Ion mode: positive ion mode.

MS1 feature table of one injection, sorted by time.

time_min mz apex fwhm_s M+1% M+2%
17.28 124.086 1.3e1 7 - -
17.28 649.630 4.6e1 9 - -
17.28 523.501 4.5e1 10 - -
17.28 506.471 3.5e1 8 - -
17.28 653.667 2.6e1 5 - -
17.28 542.453 1.9e1 7 - -
17.28 515.427 1.8e1 4 - -
17.28 513.405 1.7e1 5 - -
17.28 158.964 1.5e1 7 - -
17.28 183.194 8.1e0 5 - -
17.28 451.400 8.1e0 4 - -
17.29 709.512 5.1e1 5 - -
17.29 628.581 4.9e1 11 - -
17.29 441.305 4.6e1 6 - -
17.29 549.516 4.2e1 4 - -
17.29 537.513 4.1e1 13 - -
17.29 355.284 3.7e1 12 - -
17.29 532.486 2.8e1 4 - -
17.29 687.658 2.5e1 4 - -
17.29 720.544 1.5e1 4 - -
17.30 706.722 3.7e1 5 - -
17.30 613.540 2.5e1 9 - -
17.30 112.089 1.6e1 5 - -
17.30 454.361 1.5e1 5 - -
17.31 399.310 5.1e1 11 - -
17.31 587.525 3.8e1 10 - -
17.31 597.609 3.5e1 5 - -
17.31 679.674 3.4e1 2 - -
17.31 627.551 2.6e1 8 - -
17.31 507.462 2.0e1 4 - -
17.31 410.361 1.5e1 3 - -
17.32 691.696 2.9e1 9 - -
17.32 712.667 2.8e1 5 - -
17.32 415.296 2.4e1 3 - -
17.32 484.383 2.0e1 6 - -
17.32 335.281 1.0e1 5 - -
17.33 658.618 5.3e1 18 - -
17.33 617.578 3.9e1 13 - -
17.33 612.643 3.6e1 4 - -
17.33 102.131 3.3e1 3 - -
17.33 719.554 3.3e1 7 - -
17.33 466.422 2.4e1 8 - -
17.33 391.287 2.4e1 6 - -
17.33 136.021 1.3e1 3 - -
17.33 584.583 4.9e1 4 - -
17.33 642.583 4.3e1 7 - -
17.33 532.481 3.6e1 7 - -
17.33 341.268 2.8e1 7 - -
17.33 699.664 1.9e1 5 - -
17.33 516.440 1.6e1 4 - -
17.33 215.125 1.2e1 4 - -
17.34 182.188 5.2e1 6 - -
17.34 672.624 4.5e1 3 - -
17.34 615.553 3.7e1 4 - -
17.34 429.319 3.5e1 5 - -
17.34 355.288 2.9e1 4 - -
17.34 102.093 2.4e1 11 - -
17.34 393.299 1.6e1 6 - -
17.35 691.511 3.2e1 7 - -
17.35 703.664 2.8e1 5 - -
17.35 498.509 2.7e1 4 - -
17.35 697.588 1.2e1 5 - -
17.36 652.671 5.3e1 9 - -
17.36 633.609 5.1e1 6 - -
17.36 313.234 3.4e1 8 - -
17.36 217.105 3.2e1 4 - -
17.36 716.691 2.7e1 4 - -
17.36 421.343 1.8e1 4 - -
17.36 359.231 1.5e1 5 - -
17.37 692.701 4.5e1 15 - -
17.37 700.664 4.2e1 11 - -
17.37 520.493 3.6e1 6 - -
17.37 523.493 3.4e1 3 - -
17.37 406.331 3.3e1 12 - -
17.37 631.598 3.1e1 14 - -
17.37 506.473 2.7e1 4 - -
17.37 339.352 2.7e1 4 - -
17.37 527.434 2.4e1 5 - -
17.38 551.533 4.6e1 6 - -
17.38 487.367 3.8e1 7 - -
17.38 704.691 3.7e1 7 - -
17.38 726.668 2.4e1 7 - -
17.38 730.721 2.2e1 5 - -
17.39 539.537 3.8e1 24 - -
17.39 561.501 3.8e1 9 - -
17.39 559.488 3.1e1 10 - -
17.39 643.595 2.9e1 7 - -
17.39 273.168 2.3e1 8 - -
17.39 451.408 9.1e0 6 - -
17.39 553.550 5.2e1 7 - -
17.39 686.663 4.4e1 4 - -
17.39 666.692 3.4e1 4 - -
17.39 664.467 2.1e1 3 - -
17.39 541.569 2.1e1 8 - -
17.40 593.580 5.3e1 13 - -
17.40 577.546 4.9e1 13 - -
17.40 656.603 4.1e1 7 - -
17.40 560.508 4.1e1 3 - -
17.40 684.637 3.9e1 9 - -
17.41 357.264 5.3e1 11 - -
17.41 619.596 4.9e1 13 - -
17.41 510.497 4.3e1 13 - -
17.41 445.322 3.9e1 8 - -
17.41 102.128 3.7e1 27 - -
17.41 751.525 3.5e1 4 - -
17.41 675.654 3.0e1 6 - -
17.41 158.969 1.7e1 9 - -
17.42 565.546 4.9e1 23 - -
17.42 642.592 4.3e1 6 - -
17.42 623.633 4.1e1 6 - -
17.42 647.624 3.9e1 4 - -
17.42 586.527 3.8e1 8 - -
17.42 413.277 3.5e1 8 - -
17.42 663.656 3.5e1 3 - -
17.42 523.497 3.2e1 7 - -
17.42 635.493 2.5e1 5 - -
17.42 619.459 2.3e1 4 - -
17.42 527.536 2.0e1 3 - -
17.42 393.305 1.7e1 5 - -
17.42 717.686 1.6e1 6 - -
17.43 624.647 5.2e1 5 - -
17.43 581.577 4.5e1 5 - -
17.43 579.569 4.5e1 5 - -
17.43 627.561 3.2e1 5 - -
17.43 657.613 2.5e1 3 - -
17.43 514.541 1.5e1 4 - -
17.43 483.462 1.3e1 4 - -
17.44 686.642 4.2e1 7 - -
17.44 597.599 3.1e1 4 - -
17.44 102.095 2.1e1 12 - -
17.44 410.363 2.0e1 5 - -
17.44 614.538 5.2e1 6 - -
17.44 589.548 4.5e1 8 - -
17.44 549.510 4.2e1 6 - -
17.44 670.622 3.5e1 5 - -
17.44 673.627 3.1e1 8 - -
17.44 525.513 3.1e1 14 - -
17.44 709.498 2.3e1 5 - -
17.44 681.709 1.7e1 5 - -
17.45 704.698 4.1e1 4 - -
17.45 429.322 3.3e1 6 - -
17.45 665.682 2.5e1 4 - -
17.45 371.278 2.3e1 4 - -
17.45 341.272 2.0e1 10 - -
17.46 628.588 4.5e1 7 - -
17.46 771.468 3.9e1 4 - -
17.46 496.480 3.4e1 5 - -
17.47 631.576 3.9e1 4 - -
17.47 569.591 2.9e1 4 - -
17.47 683.612 2.9e1 4 - -
17.47 821.561 1.8e1 3 - -
17.48 635.624 5.0e1 5 - -
17.48 651.660 3.8e1 9 - -
17.48 663.465 3.6e1 4 - -
17.48 535.492 3.5e1 7 - -
17.48 694.726 2.3e1 5 - -
17.48 503.432 2.2e1 7 - -
17.48 516.453 2.1e1 6 - -
17.49 591.560 5.0e1 21 - -
17.49 546.503 3.8e1 13 - -
17.49 532.481 2.9e1 4 - -
17.49 497.488 1.9e1 6 - -
17.49 707.551 1.7e1 3 - -
17.49 485.381 1.4e1 4 - -
17.50 603.546 4.5e1 5 - -
17.50 518.473 2.5e1 9 - -
17.50 339.341 2.0e1 6 - -
17.50 501.409 1.7e1 4 - -
17.50 536.523 5.0e1 7 - -
17.50 639.656 4.0e1 4 - -
17.50 533.484 3.2e1 6 - -
17.50 520.483 2.9e1 9 - -
17.50 519.476 2.3e1 5 - -
17.50 495.460 1.6e1 6 - -
17.50 747.753 1.2e1 5 - -
17.51 522.504 4.1e1 3 - -
17.51 313.234 3.6e1 6 - -
17.51 399.308 3.0e1 5 - -
17.51 694.482 2.0e1 5 - -
17.51 464.411 1.5e1 3 - -
17.51 581.476 1.5e1 6 - -
17.51 500.523 1.4e1 4 - -
17.52 702.686 4.5e1 8 - -
17.52 557.473 3.6e1 4 - -
17.52 415.288 1.8e1 3 - -
17.52 617.478 1.2e1 4 - -
17.52 701.586 1.2e1 4 - -
17.52 585.623 1.1e1 4 - -
17.53 614.555 4.7e1 11 - -
17.53 534.503 4.3e1 14 - -
17.53 551.538 4.0e1 6 - -
17.53 574.536 3.9e1 4 - -
17.53 587.531 3.5e1 4 - -
17.53 498.498 3.3e1 3 - -
17.53 670.603 2.9e1 3 - -
17.53 556.470 2.8e1 5 - -
17.53 493.446 2.0e1 7 - -
17.53 701.674 2.0e1 4 - -
17.54 523.505 3.3e1 12 - -
17.54 615.566 2.9e1 3 - -
